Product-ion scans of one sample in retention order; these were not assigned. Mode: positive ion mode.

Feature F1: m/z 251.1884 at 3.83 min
above 25% of base peak | 105.001, 105.027, 116.065, 117.005, 123.982, 132.075, 147.033, 151.106, 152.080, 159.043, 161.101, 162.094, 163.144, 170.145, 177.094, 178.965, 179.106, 181.102, 190.066, 201.025, 203.062, 215.141, 222.111, 232.076, 233.148, 236.158, 242.120, 249.149

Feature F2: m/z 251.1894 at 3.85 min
above 25% of base peak | 105.033, 133.101, 165.072, 233.150, 249.147
5-25% | 107.085, 113.061, 119.090, 123.054, 129.074, 142.135, 147.076, 149.128, 151.084, 160.055, 168.107, 177.089, 179.015, 195.868, 203.096, 207.108, 222.111, 228.086, 231.101, 232.115, 236.158, 249.075, 249.188

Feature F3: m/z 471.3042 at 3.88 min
above 25% of base peak | 275.200, 293.211, 357.149
5-25% | 105.070, 121.065, 133.064, 162.026, 179.047, 191.141, 195.139, 221.146, 234.085, 257.191, 261.109, 276.208, 293.163, 294.212, 309.146, 350.209, 358.148, 368.227, 377.237, 453.240, 454.230, 455.231
below 5% | 262.115, 315.192, 359.148

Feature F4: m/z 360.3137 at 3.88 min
above 25% of base peak | 105.033, 163.076
5-25% | 105.070, 106.039, 117.072, 117.882, 118.916, 131.010, 133.105, 137.098, 162.021, 164.078, 177.134, 181.164, 189.141, 197.044, 209.116, 215.147, 247.048, 274.080, 279.235, 281.106, 281.156, 300.831, 327.753, 335.265, 343.159, 353.265

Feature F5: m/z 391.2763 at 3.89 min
above 25% of base peak | 109.101, 122.028, 133.102, 169.124, 227.128, 245.136, 251.200, 269.212, 270.214, 355.212, 373.222, 374.223
5-25% | 105.069, 110.986, 134.105, 151.111, 160.990, 171.103, 217.145, 231.125, 233.189, 235.213, 252.202, 253.217, 270.109, 282.130, 356.211, 389.194

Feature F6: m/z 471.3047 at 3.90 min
above 25% of base peak | 233.077, 261.110, 275.200, 293.210, 309.148, 357.147
5-25% | 97.063, 105.064, 107.050, 117.072, 135.079, 147.045, 149.135, 157.088, 163.114, 179.049, 183.118, 225.060, 228.119, 257.189, 262.109, 276.207, 294.218, 310.153, 359.139, 368.229, 453.240, 454.224

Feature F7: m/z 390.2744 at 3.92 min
above 25% of base peak | 251.201, 269.211
5-25% | 122.029, 133.101, 135.080, 135.117, 137.096, 153.128, 162.068, 233.191, 252.203, 269.136, 270.214, 344.222, 354.199, 372.218, 373.227
below 5% | 119.086, 120.094, 127.056, 138.098, 154.130, 205.195, 210.850, 230.108, 277.209, 375.217, 376.046

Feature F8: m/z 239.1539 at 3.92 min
above 25% of base peak | 105.033, 163.075, 164.080
5-25% | 91.063, 106.038, 109.075, 121.101, 123.047, 147.074, 149.099, 159.108, 165.089, 168.923, 179.111, 181.087, 181.118, 186.061, 192.113, 197.011, 202.060, 203.079, 203.161, 213.915, 219.096, 219.149, 221.096, 228.128, 229.111

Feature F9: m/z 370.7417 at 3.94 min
above 25% of base peak | 100.111, 104.107, 125.000, 147.080, 183.103, 184.074, 282.183, 351.179, 352.260, 361.695, 362.183, 362.685, 368.214, 369.181, 369.227
5-25% | 95.086, 173.020, 224.083, 242.104, 258.112, 275.118, 275.167, 277.211, 280.113, 319.180, 351.244, 356.214, 368.718

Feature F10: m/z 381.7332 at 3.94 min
above 25% of base peak | 104.105, 184.072, 267.160, 379.174, 379.209
5-25% | 97.065, 107.087, 109.063, 124.999, 130.072, 135.076, 144.028, 179.143, 218.152, 219.134, 239.085, 247.085, 248.130, 263.139, 278.893, 289.144, 293.169, 305.140, 308.252, 345.243, 355.132, 365.228, 379.264

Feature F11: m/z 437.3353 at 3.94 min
above 25% of base peak | 91.055, 95.085, 101.066, 123.115, 139.070, 151.121, 171.129, 184.156, 193.021, 195.083, 210.163, 227.123, 234.091, 239.159, 258.109, 261.069, 265.048, 273.151, 293.195, 294.201, 311.208, 312.210, 338.168, 350.170, 372.120, 385.196, 435.236, 435.266

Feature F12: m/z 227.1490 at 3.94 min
above 25% of base peak | 94.965, 105.033, 109.102, 127.089, 135.080, 136.053, 140.113, 149.059, 154.060, 155.096, 163.027, 163.105, 166.079, 168.110, 178.949, 179.953, 181.059, 183.065, 189.162, 191.134, 197.022, 199.106, 204.966, 207.138, 208.099, 209.061, 209.153, 211.098

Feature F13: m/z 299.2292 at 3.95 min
above 25% of base peak | 129.064, 130.049, 147.076
5-25% | 83.044, 101.071, 105.035, 105.068, 107.086, 111.122, 121.026, 121.064, 128.059, 130.022, 131.051, 132.057, 135.116, 141.089, 153.127, 153.991, 163.074, 170.153, 200.073, 253.201, 254.175, 267.179, 279.086, 282.181, 297.162

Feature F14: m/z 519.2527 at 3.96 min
above 25% of base peak | 517.294
5-25% | 105.070, 145.102, 162.025, 181.080, 275.240, 285.221, 295.262, 303.233, 321.243, 339.251, 340.256, 414.269, 499.293, 500.266
below 5% | 106.074, 112.021, 116.017, 117.068, 119.083, 123.027, 147.079, 282.140, 322.247, 341.254, 369.680, 482.263, 502.281

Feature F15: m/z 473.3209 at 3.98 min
above 25% of base peak | 105.033, 163.075, 261.109, 359.162
5-25% | 107.046, 141.070, 179.049, 239.127, 256.136, 262.114, 275.199, 293.212, 360.167, 361.162, 455.251, 470.312, 471.252, 471.313
below 5% | 109.101, 114.037, 116.017, 135.118, 143.029, 180.054, 180.138, 189.029, 233.080, 276.203

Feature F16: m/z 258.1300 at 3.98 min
above 25% of base peak | 105.033, 163.076, 239.127
5-25% | 106.036, 164.078, 240.131
below 5% | 115.005, 117.090, 123.042, 160.989, 165.080, 179.001, 197.012, 215.022, 229.081, 238.084

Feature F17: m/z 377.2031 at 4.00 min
above 25% of base peak | 258.102
5-25% | 105.034, 107.088, 160.993, 179.001, 197.011, 260.095, 263.084, 279.122, 295.087, 375.186
below 5% | 99.042, 158.107, 167.106, 173.051, 207.136, 233.106, 245.086, 247.169, 248.117, 259.096, 294.140, 296.186, 299.171, 313.089, 329.223, 334.079, 343.262

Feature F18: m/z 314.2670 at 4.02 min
above 25% of base peak | 105.034, 149.059
5-25% | 106.036, 136.085, 144.100, 145.099, 150.061, 153.128, 171.134, 172.140, 173.135, 255.156, 256.163, 270.720, 281.174
below 5% | 97.106, 149.133, 151.067, 178.996, 189.102, 209.153, 221.193, 255.199, 287.121, 296.231, 298.209, 299.195, 304.150

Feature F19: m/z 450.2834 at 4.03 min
above 25% of base peak | 433.207
5-25% | 111.044, 155.070, 434.210
below 5% | 99.044, 101.063, 113.060, 127.075, 137.058, 156.074, 173.082, 217.105, 236.080, 389.180, 390.181, 435.212

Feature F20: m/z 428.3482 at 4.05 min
above 25% of base peak | 105.072, 127.112, 145.047, 227.131, 243.120, 258.100, 261.108, 310.112, 413.217, 426.251
5-25% | 115.056, 123.082, 143.108, 144.110, 163.075, 179.000, 203.182, 222.959, 237.100, 250.101, 254.015, 272.079, 300.896, 302.143, 310.149, 312.097, 323.230, 395.281

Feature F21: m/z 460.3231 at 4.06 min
above 25% of base peak | 303.234, 321.239, 339.253, 443.255
5-25% | 119.083, 131.083, 135.115, 137.132, 145.100, 147.116, 171.109, 205.121, 223.154, 244.211, 245.138, 261.223, 279.231, 283.152, 285.220, 301.170, 322.244, 340.260, 407.244, 425.255, 427.234, 457.193, 458.193, 458.359

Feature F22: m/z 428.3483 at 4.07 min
above 25% of base peak | 105.067, 197.009, 227.125, 243.130, 245.137, 249.091, 310.114, 359.251, 377.233, 377.268, 413.219, 426.272
5-25% | 113.071, 128.118, 137.131, 143.108, 144.102, 155.113, 161.063, 161.098, 163.078, 164.079, 203.141, 219.184, 312.104, 312.158, 370.885, 378.242

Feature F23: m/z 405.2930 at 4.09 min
above 25% of base peak | 171.102, 217.143, 227.128, 245.138, 369.224, 387.237, 388.238
5-25% | 107.079, 125.093, 137.026, 143.105, 144.106, 162.020, 189.112, 189.151, 218.147, 219.151, 228.127, 271.096, 288.129, 293.183, 293.211, 347.180, 351.227, 370.232, 371.215, 394.289, 403.207

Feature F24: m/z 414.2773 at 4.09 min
above 25% of base peak | 105.070, 122.031, 135.081, 167.107, 235.174, 275.151, 275.200, 293.210, 294.213, 297.167, 302.141, 397.225
5-25% | 128.079, 129.071, 141.124, 208.050, 224.083, 257.182, 276.199, 287.155, 296.101, 298.250, 361.251, 363.241, 369.103, 378.200, 379.224, 379.252

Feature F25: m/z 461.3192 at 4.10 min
above 25% of base peak | 162.020, 247.205, 261.107, 426.235, 443.259, 445.247
5-25% | 95.087, 102.053, 109.101, 116.015, 119.089, 127.114, 129.029, 137.091, 141.072, 217.147, 220.216, 229.196, 248.219, 265.214, 283.103, 297.181, 299.195, 350.219, 408.222, 427.240, 444.252, 459.261

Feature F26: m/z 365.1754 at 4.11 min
above 25% of base peak | 98.041, 105.031, 116.013, 129.047, 135.119, 146.005, 156.093, 162.023, 163.022, 168.072, 169.083, 177.087, 185.107, 217.196, 221.072, 223.132, 227.093, 243.101, 261.159, 285.745, 291.141, 310.217, 323.077, 331.202, 338.743, 345.121, 346.195, 363.156

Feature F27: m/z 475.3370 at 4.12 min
above 25% of base peak | 179.048
5-25% | 161.132, 162.021, 179.142, 180.050, 181.046, 197.154, 277.215, 279.233, 295.227, 473.270
below 5% | 95.087, 105.068, 107.084, 116.016, 119.085, 137.135, 144.010, 145.101, 162.136, 163.075, 180.150, 223.170, 261.104, 262.115, 296.232, 310.112, 439.239

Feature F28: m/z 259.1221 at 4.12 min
above 25% of base peak | 164.079, 199.169, 200.176
5-25% | 105.034, 106.088, 107.042, 113.056, 117.074, 119.020, 119.077, 121.101, 142.097, 147.113, 155.140, 163.076, 165.074, 166.062, 179.042, 189.160, 195.090, 202.100, 223.188, 227.178, 241.137, 245.158, 252.123, 257.253

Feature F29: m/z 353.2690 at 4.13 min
above 25% of base peak | 103.058, 135.066, 147.114, 159.117, 162.114, 209.116, 221.128, 225.060, 228.095, 255.210, 284.181, 305.150, 351.212
5-25% | 104.068, 123.087, 124.090, 125.060, 129.065, 145.096, 163.072, 203.110, 222.123, 223.109, 273.219, 303.159, 309.129, 335.144, 351.086

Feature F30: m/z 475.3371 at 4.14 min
above 25% of base peak | 162.022, 179.049
5-25% | 161.134, 179.143, 180.051, 197.154, 279.232, 297.242
below 5% | 95.086, 116.016, 119.085, 135.117, 137.133, 144.010, 162.134, 180.148, 181.045, 198.156, 245.138, 261.113, 280.237, 295.227, 298.247, 457.271, 473.267

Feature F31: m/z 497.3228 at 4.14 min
above 25% of base peak | 261.109, 319.227, 383.162
5-25% | 91.054, 105.069, 117.069, 129.069, 137.059, 169.102, 171.115, 213.127, 259.089, 262.113, 283.206, 284.209, 301.213, 320.228, 384.170, 394.239, 479.255, 480.240, 481.241
below 5% | 103.053, 115.056, 145.102, 189.126, 208.142, 459.267

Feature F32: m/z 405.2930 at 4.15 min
above 25% of base peak | 217.144, 245.136, 387.238, 388.239
5-25% | 98.976, 111.078, 112.088, 126.060, 143.106, 149.059, 153.092, 155.105, 171.101, 173.117, 219.149, 227.128, 235.035, 242.147, 247.204, 271.204, 320.142, 357.237, 367.250, 369.230, 371.200, 385.261, 389.241, 403.210

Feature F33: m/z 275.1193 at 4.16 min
above 25% of base peak | 101.094, 103.054, 117.070, 163.108, 169.101, 178.096, 181.077, 209.161, 210.126, 229.996, 236.935, 246.130, 251.124, 255.208, 256.193, 257.248, 266.958, 267.127

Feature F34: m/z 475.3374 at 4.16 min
above 25% of base peak | 116.017, 162.021, 179.048, 263.236, 279.232, 299.259, 459.288
5-25% | 119.084, 121.101, 125.094, 133.099, 141.094, 145.061, 161.135, 179.140, 181.047, 197.055, 197.155, 213.116, 239.123, 245.225, 261.111, 281.247, 297.237, 442.260, 443.269, 460.283, 461.278

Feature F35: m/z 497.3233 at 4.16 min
above 25% of base peak | 261.109, 319.228, 383.162
5-25% | 91.053, 116.015, 125.097, 129.068, 131.086, 141.072, 147.079, 179.048, 187.114, 204.146, 262.113, 301.216, 320.231, 384.164, 437.180, 479.260, 480.244, 481.246
below 5% | 117.070, 175.109, 273.222, 337.104, 385.166, 438.188, 461.323

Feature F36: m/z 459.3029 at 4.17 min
above 25% of base peak | 235.203, 263.202, 424.213, 441.240, 442.232
5-25% | 105.069, 116.015, 123.079, 127.082, 132.093, 151.113, 162.022, 162.076, 167.109, 168.079, 189.163, 217.195, 264.207, 277.113, 281.215, 303.096, 307.150, 335.198, 338.219, 353.215, 356.227, 443.221, 457.245

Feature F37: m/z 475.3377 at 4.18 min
above 25% of base peak | 279.232, 297.243
5-25% | 116.015, 147.117, 162.022, 179.048, 280.235, 298.245, 458.255
below 5% | 105.069, 119.085, 151.149, 163.025, 163.111, 165.127, 179.143, 197.154, 261.221, 262.226, 267.162, 281.241, 299.255, 354.244, 372.257, 382.241, 440.244, 457.272, 459.266

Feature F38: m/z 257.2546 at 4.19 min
above 25% of base peak | 105.035, 163.075, 175.145
5-25% | 91.055, 92.020, 94.075, 95.087, 100.005, 100.116, 105.068, 107.085, 109.101, 117.070, 121.101, 129.067, 131.101, 135.117, 137.063, 149.133, 155.039, 161.132, 163.150, 164.081, 176.151, 195.109, 197.011, 201.165, 227.111

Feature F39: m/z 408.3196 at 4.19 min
above 25% of base peak | 127.073, 131.046, 133.100, 136.120, 145.106, 147.113, 161.097, 167.134, 223.105, 225.126, 232.151, 235.105, 247.123, 247.166, 251.130, 277.176, 291.162, 317.214, 346.204, 350.200, 353.194, 354.200, 365.210, 373.244, 388.237, 392.228, 401.683, 405.241

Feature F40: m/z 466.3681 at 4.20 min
above 25% of base peak | 412.285, 413.293, 430.294
5-25% | 119.084, 121.106, 127.078, 131.084, 151.116, 159.115, 205.158, 209.131, 213.157, 221.134, 245.147, 249.111, 267.156, 275.169, 293.221, 302.176, 337.248, 414.284, 429.243, 430.261, 431.297, 432.306, 440.358, 448.298, 461.868

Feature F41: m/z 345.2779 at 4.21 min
above 25% of base peak | 105.033, 130.048, 163.074, 327.225
5-25% | 105.066, 107.085, 111.080, 111.116, 129.066, 135.115, 147.077, 148.071, 149.096, 158.072, 164.079, 165.075, 173.132, 181.157, 184.154, 193.129, 198.182, 225.176, 258.100, 264.809, 285.127, 307.188, 310.205, 328.233

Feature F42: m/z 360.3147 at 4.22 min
above 25% of base peak | 163.075
5-25% | 105.033, 125.095, 145.049, 164.077, 283.191, 284.196, 301.199, 343.233
below 5% | 97.101, 115.056, 121.100, 123.079, 141.093, 145.182, 167.067, 176.106, 181.158, 215.083, 217.144, 242.128, 251.126, 256.801, 258.106, 273.721, 302.207, 306.164, 307.197

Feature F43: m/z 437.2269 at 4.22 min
above 25% of base peak | 377.157, 378.160
5-25% | 110.101, 116.062, 122.030, 125.106, 131.087, 142.078, 143.065, 143.144, 144.090, 147.050, 175.101, 193.134, 208.079, 227.064, 235.131, 295.150, 296.162, 301.210, 307.164, 317.136, 318.147, 367.188, 379.164, 409.116, 435.235, 435.272

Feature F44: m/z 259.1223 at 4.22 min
above 25% of base peak | 105.033, 107.019, 120.092, 125.104, 137.052, 139.093, 143.108, 144.104, 147.071, 147.115, 149.096, 163.072, 164.078, 177.131, 202.088, 221.051, 223.090, 230.041, 240.125, 241.075, 243.160, 243.230, 253.128, 253.160, 257.228

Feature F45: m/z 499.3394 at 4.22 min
above 25% of base peak | 179.045, 259.094, 261.109, 301.213, 303.233, 319.225, 321.241, 497.197, 497.266
5-25% | 117.070, 119.085, 129.068, 131.082, 133.101, 145.097, 159.116, 162.023, 185.121, 260.097, 262.112, 273.220, 285.225, 304.234, 320.230, 322.248, 437.173, 482.251, 497.322

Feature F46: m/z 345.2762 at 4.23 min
above 25% of base peak | 105.033, 163.075
5-25% | 106.035, 109.100, 127.078, 130.049, 133.066, 137.135, 164.078, 165.071, 181.149, 184.072, 199.179, 217.961, 222.158, 227.129, 259.100, 261.027, 264.152, 268.164, 275.202, 276.204, 292.214, 309.208, 311.169, 320.135, 326.124, 328.221

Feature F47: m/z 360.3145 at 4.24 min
above 25% of base peak | 105.033, 163.075
5-25% | 93.069, 99.077, 111.076, 120.083, 129.085, 137.100, 141.091, 145.048, 151.072, 155.108, 163.147, 164.078, 167.075, 181.080, 199.131, 199.159, 204.124, 206.113, 209.113, 235.092, 261.120, 279.202, 283.189, 284.193, 301.201, 302.203

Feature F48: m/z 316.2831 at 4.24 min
above 25% of base peak | 105.033, 149.059, 257.174
5-25% | 105.072, 129.068, 144.097, 147.078, 150.061, 155.144, 156.146, 169.151, 188.102, 193.825, 258.177, 286.010, 300.168
below 5% | 89.061, 95.086, 117.001, 137.095, 151.152, 173.150, 186.185, 256.960, 258.090, 262.104, 285.919, 299.198

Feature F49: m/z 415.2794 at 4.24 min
above 25% of base peak | 97.100, 119.083, 122.028, 171.099, 179.142, 189.112, 197.150, 227.128, 261.109, 279.233, 397.227
5-25% | 107.083, 125.096, 153.097, 157.100, 161.131, 195.073, 207.067, 249.227, 259.095, 295.223, 297.251, 311.208, 354.182, 365.236, 367.172, 379.252, 412.314

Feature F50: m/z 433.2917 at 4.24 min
above 25% of base peak | 227.127, 245.138, 397.222, 415.232
5-25% | 107.085, 125.096, 171.100, 189.111, 228.132, 246.140, 255.207, 398.220, 416.236, 431.241
below 5% | 119.050, 128.057, 147.121, 155.098, 184.140, 235.133, 240.063, 266.192, 295.150, 331.934, 350.303, 376.681, 413.244, 417.237

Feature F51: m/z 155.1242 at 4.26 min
above 25% of base peak | 109.101, 110.105, 137.096
5-25% | 95.085, 119.086
below 5% | 92.064, 93.070, 95.046, 96.084, 97.021, 99.043, 105.068, 107.085, 108.087, 109.062, 110.083, 113.056, 113.098, 120.085, 121.098, 125.062, 138.099

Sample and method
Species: Homo sapiens
Instrument: maXis
Sample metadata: material: skin swab
Data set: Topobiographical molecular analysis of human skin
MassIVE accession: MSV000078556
